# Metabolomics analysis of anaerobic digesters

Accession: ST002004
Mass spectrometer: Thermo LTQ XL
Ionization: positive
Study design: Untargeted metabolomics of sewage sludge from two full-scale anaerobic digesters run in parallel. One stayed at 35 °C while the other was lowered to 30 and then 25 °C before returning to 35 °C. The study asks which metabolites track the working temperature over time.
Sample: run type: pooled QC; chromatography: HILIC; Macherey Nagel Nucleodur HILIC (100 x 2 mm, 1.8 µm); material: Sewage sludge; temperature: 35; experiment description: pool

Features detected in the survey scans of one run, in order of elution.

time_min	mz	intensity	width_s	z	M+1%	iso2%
6.93	101.069	1.6e4	25	-	-	-
6.93	611.355	8.2e3	10	-	-	-
6.93	194.623	7.8e3	39	-	-	-
6.95	230.252	4.9e4	13	-	-	-
6.95	244.227	9.5e3	8	-	-	-
6.95	195.122	7.8e3	41	-	-	-
6.96	230.244	8.2e4	4	-	-	-
6.96	198.185	4.1e4	124	-	-	-
6.96	337.126	1.8e4	23	-	-	-
6.96	629.314	1.6e4	22	-	-	-
6.96	514.358	1.2e4	20	-	-	-
6.96	120.966	8.9e3	25	-	-	-
6.98	130.159	2.1e5	24	1	8	-
6.99	608.384	4.9e4	16	1	30	-
6.99	316.196	1.5e4	21	-	-	-
7.01	682.522	8.7e3	6	-	-	-
7.01	299.189	8.0e3	4	-	-	-
7.02	287.116	5.8e4	13	-	-	-
7.02	114.091	1.8e4	12	-	-	-
7.04	165.109	4.6e4	9	-	-	-
7.04	164.113	1.9e4	22	-	-	-
7.04	146.980	1.1e4	12	-	-	-
7.05	334.295	7.6e4	11	1	24	-
7.05	378.321	1.3e4	33	-	-	-
7.05	114.893	1.0e4	39	-	-	-
7.07	202.216	2.0e4	7	-	-	-
7.07	302.269	1.9e4	10	-	-	-
7.07	340.237	1.3e4	10	-	-	-
7.07	146.094	1.2e4	47	-	-	-
7.07	139.914	8.9e3	7	-	-	-
7.07	288.117	7.8e3	14	-	-	-
7.08	60.044	4.1e5	10	1	1	-
7.08	319.115	6.3e4	28	1	15	-
7.08	298.186	5.9e4	29	-	-	-
7.08	502.373	3.2e4	107	-	-	-
7.08	164.107	1.8e4	7	-	-	-
7.08	289.285	1.0e4	7	-	-	-
7.08	334.274	1.0e4	10	-	-	-
7.08	394.352	9.1e3	21	-	-	-
7.10	164.106	1.5e4	11	-	-	-
7.10	634.452	7.9e3	7	-	-	-
7.11	435.250	1.3e4	4	-	-	-
7.11	321.152	9.6e3	27	-	-	-
7.14	330.337	1.6e4	10	-	-	-
7.16	268.097	2.0e4	23	-	-	-
7.16	325.073	1.0e4	11	-	-	-
7.17	114.091	1.5e4	19	-	-	-
7.18	738.569	7.5e4	42	-	-	-
7.18	286.274	5.7e4	12	1	25	-
7.18	81.988	1.9e4	35	-	-	-
7.18	526.430	1.0e4	35	-	-	-
7.18	361.162	8.5e3	17	-	-	-
7.20	288.253	1.1e5	23	-	-	-
7.20	652.411	3.7e4	12	1	36	-
7.20	624.379	1.6e4	19	-	-	-
7.20	346.331	1.2e4	13	-	-	-
7.20	326.067	1.0e4	18	-	-	-
7.20	645.308	8.8e3	10	-	-	-
7.21	458.347	2.7e4	108	-	-	-
7.21	704.502	1.2e4	20	-	-	-
7.21	376.227	1.1e4	10	-	-	-
7.23	546.399	2.4e4	49	1	46	-
7.23	112.896	1.8e4	7	-	-	-
7.23	345.188	1.5e4	26	-	-	-
7.23	606.369	1.4e4	23	-	-	-
7.24	289.256	1.8e4	28	-	-	-
7.24	673.340	1.7e4	20	-	-	-
7.26	60.044	3.9e5	3	-	-	-
7.26	228.232	1.5e4	18	-	-	-
7.26	398.002	1.2e4	26	-	-	-
7.26	325.072	1.1e4	22	-	-	-
7.26	459.351	1.0e4	48	-	-	-
7.29	378.239	1.1e4	14	-	-	-
7.30	279.170	6.0e4	26	-	-	-
7.30	361.731	1.6e4	20	-	-	-
7.30	739.571	1.6e4	40	-	-	-
7.30	685.520	9.2e3	12	-	-	-
7.30	264.196	8.9e3	8	-	-	-
7.30	512.414	7.8e3	8	-	-	-
7.32	112.895	2.1e4	14	-	-	-
7.32	359.728	1.5e4	14	-	-	-
7.32	285.289	1.3e4	12	-	-	-
7.32	329.149	1.0e4	11	-	-	-
7.32	697.440	8.7e3	5	-	-	-
7.33	340.259	8.8e4	13	2	49	-
7.35	359.221	1.5e4	17	-	-	-
7.35	268.097	1.5e4	29	-	-	-
7.35	755.432	1.3e4	33	-	-	-
7.36	753.435	3.5e4	33	-	-	-
7.36	265.154	2.3e4	21	1	26	-
7.36	120.966	1.2e4	28	-	-	-
7.36	66.149	1.0e4	75	-	-	-
7.38	60.044	3.2e5	4	-	-	-
7.38	165.109	6.7e4	8	-	-	-
7.38	114.091	1.4e4	21	-	-	-
7.39	280.173	1.4e4	24	-	-	-
7.41	737.565	1.7e5	44	-	-	-
7.41	698.986	2.8e4	8	-	-	-
7.41	754.438	1.7e4	31	-	-	-
7.41	717.366	1.3e4	26	-	-	-
7.41	274.237	1.2e4	63	-	-	-
7.41	398.002	1.2e4	45	-	-	-
7.42	358.270	1.9e4	19	-	-	-
7.42	164.106	1.9e4	9	-	-	-
7.42	698.485	1.8e4	21	-	-	-
7.42	112.896	1.8e4	19	-	-	-
7.42	399.357	1.3e4	20	-	-	-
7.42	482.404	1.1e4	18	-	-	-
7.42	438.378	1.1e4	14	-	-	-
7.44	361.229	3.3e4	20	-	-	-
7.44	359.243	1.8e4	15	2	52	-
7.45	79.989	3.6e5	11	-	-	-
7.45	370.295	1.6e4	9	-	-	-
7.45	288.117	9.8e3	13	-	-	-
7.47	696.438	2.8e4	14	-	-	-
7.47	164.102	1.1e4	11	-	-	-
7.48	114.893	1.0e4	9	-	-	-
7.48	69.044	9.0e3	6	-	-	-
7.48	356.352	7.9e3	12	-	-	-
7.50	207.159	9.9e3	13	-	-	-
7.51	60.044	3.9e5	7	-	-	-
7.51	146.980	1.3e4	35	-	-	-
7.51	258.242	1.2e4	13	-	-	-
7.51	411.322	7.8e3	11	-	-	-
7.53	275.277	1.9e4	15	-	-	-
7.53	260.222	1.2e4	23	-	-	-
7.54	79.989	3.5e5	4	-	-	-
7.54	360.738	2.2e4	9	-	-	-
7.54	289.097	1.9e4	11	-	-	-
7.54	124.087	1.2e4	54	-	-	-
7.54	435.251	1.1e4	16	-	-	-
7.54	81.044	8.4e3	12	-	-	-
7.56	287.117	8.4e4	62	-	-	-
7.56	165.109	8.0e4	13	-	-	-
7.56	289.256	1.1e4	12	-	-	-
7.57	60.044	4.2e5	7	-	-	-
7.57	164.106	2.9e4	9	-	-	-
7.57	122.096	2.6e4	4	-	-	-
7.57	286.107	1.2e4	7	-	-	-
7.57	503.376	1.1e4	16	-	-	-
7.59	155.154	2.2e4	27	-	-	-
7.59	144.982	1.9e4	21	-	-	-
7.59	197.165	1.1e4	22	-	-	-
7.59	679.488	8.7e3	10	-	-	-
7.59	526.430	8.0e3	13	-	-	-
7.60	79.989	3.9e5	4	-	-	-
7.60	246.206	1.5e5	38	1	13	-
7.60	118.086	3.2e4	13	-	-	-
7.60	122.096	2.4e4	9	-	-	-
7.60	380.254	1.7e4	8	-	-	-
7.60	547.402	1.1e4	6	-	-	-
7.60	343.296	8.9e3	9	-	-	-
7.60	281.116	7.7e3	21	-	-	-
7.63	161.107	4.8e4	7	-	-	-
7.63	144.080	3.2e4	7	-	-	-
7.63	740.464	1.7e4	18	-	-	-
7.63	378.321	1.5e4	16	-	-	-
7.63	668.407	1.2e4	11	-	-	-
7.63	328.321	9.5e3	26	-	-	-
7.65	112.895	2.4e4	45	-	-	-
7.65	318.181	1.3e4	17	-	-	-
7.65	370.735	8.5e3	20	-	-	-
7.66	286.107	9.3e3	7	-	-	-
7.68	370.179	2.0e4	9	-	-	-
7.69	379.249	3.7e4	13	2	31	-
7.69	102.074	3.0e4	40	-	-	-
7.69	83.060	1.4e4	16	-	-	-
7.71	346.307	8.6e3	8	-	-	-
7.74	88.075	5.4e4	62	-	-	-
7.74	411.322	1.0e4	9	-	-	-
7.75	389.713	1.9e4	15	-	-	-
7.75	761.395	1.0e4	16	-	-	-
7.77	384.358	1.3e4	5	-	-	-
7.77	199.180	8.7e3	12	-	-	-
7.78	546.399	2.5e4	13	-	-	-
7.78	81.044	9.9e3	13	-	-	-
7.78	358.368	9.8e3	45	-	-	-
7.78	634.453	9.5e3	16	-	-	-
7.78	100.112	9.2e3	6	-	-	-
7.78	329.153	8.8e3	7	-	-	-
7.80	60.044	3.9e5	24	-	-	-
7.80	165.109	1.2e5	7	-	-	-
7.80	192.141	2.4e4	30	-	-	-
7.80	326.066	1.1e4	29	-	-	-
7.80	232.190	1.0e4	14	-	-	-
7.80	225.135	1.0e4	15	-	-	-
7.80	268.104	1.0e4	11	-	-	-
7.80	164.049	8.9e3	59	-	-	-
7.80	390.215	8.2e3	8	-	-	-
7.81	344.254	2.8e4	22	-	-	-
7.81	268.098	1.8e4	9	-	-	-
7.81	178.126	9.3e3	7	-	-	-
7.82	279.159	1.7e4	12	-	-	-
7.82	155.087	8.7e3	12	-	-	-
7.84	401.262	4.7e4	13	-	-	-
7.84	411.726	2.3e4	10	2	37	-
7.84	160.108	1.7e4	5	-	-	-
7.84	330.336	1.3e4	49	-	-	-
7.84	95.060	1.2e4	39	-	-	-
7.84	356.352	8.7e3	20	-	-	-
